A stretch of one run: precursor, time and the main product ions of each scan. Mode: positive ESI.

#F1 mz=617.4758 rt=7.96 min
strong (>30%): 617.4766 335.2187 333.1669
medium (5-30%): 195.0987 337.2332
weak (<5%): 477.3579 319.2235 317.2094 361.1973 411.3610

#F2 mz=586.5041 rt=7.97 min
strong (>30%): 173.1171 277.2158 109.1014 155.1065
medium (5-30%): 295.2272 137.0961 249.2214 121.1012 135.1165 111.0809 123.1169 125.0961 119.0856 107.0860 151.1114 139.1117 149.1322 259.2052

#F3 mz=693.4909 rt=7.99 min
strong (>30%): 693.4939
medium (5-30%): 409.2184 505.3856 533.3799 211.0945 309.2765 310.2825 227.1263
weak (<5%): 483.4000 183.0988 125.0957 249.1094 552.5327 189.1114 133.0850 399.3042 533.8279 500.1118

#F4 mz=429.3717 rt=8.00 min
strong (>30%): 411.3613 175.1115 393.3504 159.1167 109.1014 229.1582
medium (5-30%): 147.1167 357.3146 145.1010 271.2052 111.1171 429.3716 157.1009 133.1011 217.1584 253.1943 135.1167 121.1011

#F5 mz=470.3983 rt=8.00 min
strong (>30%): 411.3615 429.3722
medium (5-30%): 393.3509 357.3145 175.1116 271.2052 217.1583 229.1584 257.1896 111.1171 203.1428 159.1166 109.1014 353.3198 145.1011 253.1946 157.1009 199.1477

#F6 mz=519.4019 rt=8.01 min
strong (>30%): 235.1301 519.4016
medium (5-30%): 319.2237

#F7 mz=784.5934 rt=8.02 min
strong (>30%): 219.1741
medium (5-30%): 784.5974 276.2328 228.2036 184.0734 227.2005
weak (<5%): 203.1427

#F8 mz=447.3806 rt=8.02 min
strong (>30%): 393.3508 411.3618 157.1011 429.3748
medium (5-30%): 159.1161 175.1115 189.1270 185.1322 147.1165 253.1952 353.3201 199.1484 145.1010 119.0855 149.1319 161.1321 133.1008 109.1014

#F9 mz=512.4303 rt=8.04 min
strong (>30%): 193.1222 175.1116 133.1012 101.0601 211.1326 113.0599
medium (5-30%): 147.1167 129.0546 157.1010 165.1272 151.1116 105.0702 119.0857 125.0598
weak (<5%): 107.0859 149.0957 131.0854 447.3481

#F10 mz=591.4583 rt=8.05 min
strong (>30%): 591.4616 335.2189
medium (5-30%): 195.0992 307.1893
weak (<5%): 221.1146 411.3632 235.1308 335.2551 133.0868 319.2272 150.0919 226.0414 110.0008

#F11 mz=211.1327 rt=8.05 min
strong (>30%): 133.1012 113.0599 175.1116 101.0600 147.1166 193.1221 105.0702 157.1010
medium (5-30%): 119.0858 151.1119 165.1271 129.0549 125.0597 149.0595 211.1322 109.0652 142.0774 111.0807

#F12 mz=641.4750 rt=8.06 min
strong (>30%): 641.4745 211.0938
medium (5-30%): 283.2628 284.2661
weak (<5%): 423.3621

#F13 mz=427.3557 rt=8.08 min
strong (>30%): 427.3561 409.3459 109.1015 173.0957 121.0648 135.1168 107.0859 121.1013 111.1171 123.1170
medium (5-30%): 149.1324 145.1010 163.1481 269.1895 133.1012 161.0957 105.0701 159.0803

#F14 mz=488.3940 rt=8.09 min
strong (>30%): 327.2525 127.1118
medium (5-30%): 109.1014

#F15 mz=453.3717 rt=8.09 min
strong (>30%): 137.1324 393.3509 109.1014 123.1169 203.1792 243.2103
medium (5-30%): 215.1791 213.1635 201.1635 255.2103 175.1479 187.1480 149.1324 241.1947 173.1324 135.1167 121.1012 269.2258

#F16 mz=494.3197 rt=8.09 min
strong (>30%): 365.1671 309.1045 253.0419
medium (5-30%): 328.2559
weak (<5%): 127.1120 421.2292

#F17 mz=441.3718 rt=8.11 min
strong (>30%): 441.3718 109.1014 121.1013 123.1169 135.1168 245.2262 107.0858 137.1324 133.1012 149.1325
medium (5-30%): 257.2258 271.2415 175.1480 161.1324 119.0856 303.2312 147.1167 231.2106

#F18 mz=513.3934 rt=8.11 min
strong (>30%): 203.1792 191.1792 189.1636
medium (5-30%): 393.3514 201.1637 133.1011 217.1948 175.1479 163.1480 109.1014 121.1014 119.0857 263.2005 231.2102 135.1167 147.1166 177.1635
weak (<5%): 249.1839

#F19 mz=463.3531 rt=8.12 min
strong (>30%): 463.3542
medium (5-30%): 399.2549 177.0905 379.2280 417.2650 417.3712 397.2407 137.0598 179.0700
weak (<5%): 149.0592 139.0752 381.2453 125.0594 151.0750 399.3633 165.0909 445.3675 297.2783

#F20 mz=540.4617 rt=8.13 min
strong (>30%): 151.0753 163.1116 109.0651
medium (5-30%): 145.1010 139.0753 221.1537 119.0856 181.1220 179.1430 135.1166 161.1321 121.1013 193.0856 203.1436 175.0760 111.0443 105.0701 155.1065

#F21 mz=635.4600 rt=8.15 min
strong (>30%): 211.0937 617.4528
medium (5-30%): 635.4616

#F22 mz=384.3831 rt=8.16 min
strong (>30%): 111.1170 109.1014 366.3729 135.1169 121.1013 149.1326 114.0914 111.0804 100.0759 107.0855 128.1069 125.0960 384.3815
medium (5-30%): 125.1325 163.1478 123.1168 139.1117 349.3474

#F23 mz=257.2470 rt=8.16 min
strong (>30%): 103.0757 109.1014 257.2443 117.0911
medium (5-30%): 201.1851 121.1015 101.0601 123.1169 107.0858 135.1169 183.1743 125.0962 131.1067 111.0808 139.1110 159.1377 163.1471 111.1167

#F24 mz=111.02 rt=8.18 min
strong (>30%): 102.9564 106.0156

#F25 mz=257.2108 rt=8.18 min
strong (>30%): 257.2107 109.1015
medium (5-30%): 201.1848 103.0757 183.1742 123.1167 117.0910
weak (<5%): 131.1060 121.1010 101.0601 145.1215 165.1636 135.1168 149.1322 163.1483 139.1109 159.1375

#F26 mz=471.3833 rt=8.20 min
strong (>30%): 207.1014 165.0909
medium (5-30%): 247.1330 109.1015 151.0754
weak (<5%): 205.1224

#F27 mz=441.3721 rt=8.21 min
strong (>30%): 441.3723 121.1012 109.1014 135.1168 123.1169 107.0859 245.2258 137.1322 271.2420 149.1326
medium (5-30%): 133.1013 147.1167 175.1478 303.2311 257.2260 161.1323 189.1639 119.0859

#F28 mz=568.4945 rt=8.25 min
strong (>30%): 138.0913 156.1017 550.4829 568.4941
medium (5-30%): 126.0916 174.1122 139.0752 165.0909 121.0648 110.0964 111.0804 183.1008 120.0813
weak (<5%): 109.1015 532.4717 121.1009 125.0594 107.0856

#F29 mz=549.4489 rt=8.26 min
strong (>30%): 549.4540
medium (5-30%): 321.2358 199.1689 200.1727
weak (<5%): 414.0325 328.2901 337.8870 123.1174 319.2231 478.7339 173.1159 160.1599 264.9167

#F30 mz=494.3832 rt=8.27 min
strong (>30%): 297.2783 163.0751 105.0337
medium (5-30%): 311.2940 149.0596 365.1669 309.1042

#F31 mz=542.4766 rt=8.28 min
strong (>30%): 183.1378 279.2314 251.2363
medium (5-30%): 153.1270 261.2212 141.1270 109.1013 233.2262 121.1012 243.2104 135.1166 227.2000 107.0859 123.1170
weak (<5%): 137.1323 155.1059 131.0857 149.1322

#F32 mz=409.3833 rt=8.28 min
strong (>30%): 409.3773 109.1014 121.1013 123.1169 149.1323 135.1168 107.0857 163.1476 137.1325 133.1012 147.1166 161.1323 189.1637 177.1637 203.1794 159.1170 175.1478
medium (5-30%): 201.1634

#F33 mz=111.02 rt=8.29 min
strong (>30%): 102.9567 106.0150

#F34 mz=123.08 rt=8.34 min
strong (>30%): 123.0800
weak (<5%): 106.9200

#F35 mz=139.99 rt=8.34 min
strong (>30%): 116.9720
medium (5-30%): 122.0713
weak (<5%): 139.9876 123.0917

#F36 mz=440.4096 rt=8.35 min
strong (>30%): 121.1013 139.1117
medium (5-30%): 109.1014
weak (<5%): 111.1173 123.1171

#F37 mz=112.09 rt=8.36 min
strong (>30%): 112.0872
weak (<5%): 100.5104 100.9569

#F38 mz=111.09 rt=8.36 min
strong (>30%): 111.0918
weak (<5%): 102.9566 106.0153

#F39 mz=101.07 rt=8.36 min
strong (>30%): 101.0713 101.0349 101.1077
medium (5-30%): 101.0793

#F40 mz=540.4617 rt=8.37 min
strong (>30%): 250.2524 193.1221 175.1115 133.1011 101.0600 211.1325 113.0599
medium (5-30%): 238.2523 147.1166 264.2680 129.0545 157.1010 165.1274 151.1114 105.0702 268.2625 119.0854 125.0596

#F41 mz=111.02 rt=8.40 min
strong (>30%): 106.0149 102.9566

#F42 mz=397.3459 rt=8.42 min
strong (>30%): 397.3455
medium (5-30%): 261.2572 163.1478 135.1167 161.0957 175.1115 177.1635
weak (<5%): 109.1014 149.0957 149.1321 107.0858 121.1012 123.1168 191.1784 163.1111 379.3367 111.1170 137.1321

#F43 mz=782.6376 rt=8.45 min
strong (>30%): 171.1378
medium (5-30%): 227.1999
weak (<5%): 133.0857 199.1697 775.8348 184.0727 672.0074

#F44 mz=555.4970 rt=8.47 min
strong (>30%): 141.1272 245.2261 109.1013 123.1169 111.1171 263.2363 133.1012 147.1165 161.1324 107.0856 151.1116 135.1163 121.1011 175.1483 119.0857 165.1271 137.1324 163.1478

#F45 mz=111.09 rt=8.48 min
strong (>30%): 111.0919
weak (<5%): 102.9566

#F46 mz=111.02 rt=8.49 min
strong (>30%): 102.9565

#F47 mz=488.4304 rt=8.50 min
strong (>30%): 135.0288
medium (5-30%): 107.0341 117.0188

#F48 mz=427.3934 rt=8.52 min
strong (>30%): 109.1014 123.1169 121.1014 149.1324 135.1168 409.3831 107.0858 137.1325
medium (5-30%): 163.1481 215.1793 175.1478 177.1639 229.1946 189.1634 161.1326 147.1169 133.1011 191.1790

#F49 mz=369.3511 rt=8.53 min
strong (>30%): 147.1167 369.3510 161.1323 135.1168 109.1014 175.1480
medium (5-30%): 149.1324 123.1169 215.1791 121.1012 133.1010 243.2103 189.1637 259.2415 107.0858 119.0856 203.1795 105.0702

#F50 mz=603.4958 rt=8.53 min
strong (>30%): 603.4959
medium (5-30%): 321.2395 319.1876
weak (<5%): 227.2000 320.2284 303.2281 319.2190 557.5004

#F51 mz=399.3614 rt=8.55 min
strong (>30%): 399.3617 109.0651 381.3506 303.3046 177.1267 109.1015
medium (5-30%): 163.1484 149.1323 135.1168 123.0805 133.1009 163.1112 341.3215 107.0858 241.1947 121.1016 159.1170 123.1167

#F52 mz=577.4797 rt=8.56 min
strong (>30%): 577.4816 227.2002 228.2037
medium (5-30%): 321.2395
weak (<5%): 320.2279

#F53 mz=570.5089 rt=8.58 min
strong (>30%): 233.2260 279.2320 121.1012 135.1167 261.2207
medium (5-30%): 243.2102 167.1431 183.1377 149.1322 109.1014 137.1323 107.0857 123.1167 163.1480 151.1478 251.2366 141.1272 323.2571

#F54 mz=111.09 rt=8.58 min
strong (>30%): 111.0919
weak (<5%): 110.0715 111.0677 111.0554 111.0442

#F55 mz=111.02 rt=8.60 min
strong (>30%): 111.0919
weak (<5%): 110.0717 111.0677 111.0567 111.0445

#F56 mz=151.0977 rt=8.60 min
strong (>30%): 151.0977 111.0793 110.0715
medium (5-30%): 124.0870 134.0713 107.0858 109.0763
weak (<5%): 109.0648

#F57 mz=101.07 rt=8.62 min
strong (>30%): 101.0714 101.0349 101.1077
medium (5-30%): 101.0793

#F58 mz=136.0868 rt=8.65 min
strong (>30%): 136.0869 109.0763
weak (<5%): 119.0604 107.0606

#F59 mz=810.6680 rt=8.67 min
strong (>30%): 255.2315 227.2002
medium (5-30%): 199.1690
weak (<5%): 133.0858 117.0911

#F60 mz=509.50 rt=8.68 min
strong (>30%): 254.2474 282.2787
medium (5-30%): 253.2635 281.2943 299.3052 271.2739 226.2162 310.3103

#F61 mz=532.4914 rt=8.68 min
strong (>30%): 227.2002
medium (5-30%): 532.4895 241.2157

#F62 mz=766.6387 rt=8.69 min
strong (>30%): 255.2315 227.2003
medium (5-30%): 199.1691

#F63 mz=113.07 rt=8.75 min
strong (>30%): 113.1075 113.0904 113.0712
medium (5-30%): 113.0838 113.0597

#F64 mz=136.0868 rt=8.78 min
strong (>30%): 136.0868
medium (5-30%): 109.0763 119.0603
weak (<5%): 109.0109 107.0609 121.0888 121.0635

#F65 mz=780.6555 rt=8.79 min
strong (>30%): 255.2313 269.2470
medium (5-30%): 241.2157 283.2621 133.0853
weak (<5%): 227.2004

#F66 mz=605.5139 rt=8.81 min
strong (>30%): 255.2314 256.2348 605.5187
medium (5-30%): 197.0780 283.2627

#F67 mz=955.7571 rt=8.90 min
strong (>30%): 955.7558 657.5056
medium (5-30%): 321.2395
weak (<5%): 337.2716

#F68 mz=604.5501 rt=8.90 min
strong (>30%): 269.2471 255.2314
medium (5-30%): 241.2160

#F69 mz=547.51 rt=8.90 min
strong (>30%): 256.2350 255.2315 227.2002 228.2037
medium (5-30%): 199.1692 171.1381 200.1722 262.2520 283.2625 172.1414 263.2570 284.2670

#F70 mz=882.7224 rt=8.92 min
strong (>30%): 283.2628
medium (5-30%): 227.2003 255.2314
weak (<5%): 133.0859

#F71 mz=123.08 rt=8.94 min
strong (>30%): 123.0793
weak (<5%): 120.9339

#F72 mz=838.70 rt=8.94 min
strong (>30%): 283.2627
medium (5-30%): 255.2314 227.2002
weak (<5%): 133.0858

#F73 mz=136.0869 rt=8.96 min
strong (>30%): 136.0868
medium (5-30%): 109.0763 119.0603
weak (<5%): 107.0604 109.0113 121.0631 121.1015

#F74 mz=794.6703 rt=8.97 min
strong (>30%): 283.2627
medium (5-30%): 255.2314 227.2003

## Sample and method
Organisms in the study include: Homo sapiens, Felis catus
Instrument: qExactive
Study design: Swab samples from skin, mouth, stool, fermented foods and household surfaces were collected from people who ferment foods at home, to study the chemical ecology of home food fermentation. Samples were analysed by untargeted LC-MS/MS within 48 hours of collection.
Extract: 70% methanol swab extract
Method: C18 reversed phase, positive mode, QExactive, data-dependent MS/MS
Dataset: Fermentation Festival Samples GNPS
Tags: Fermentation
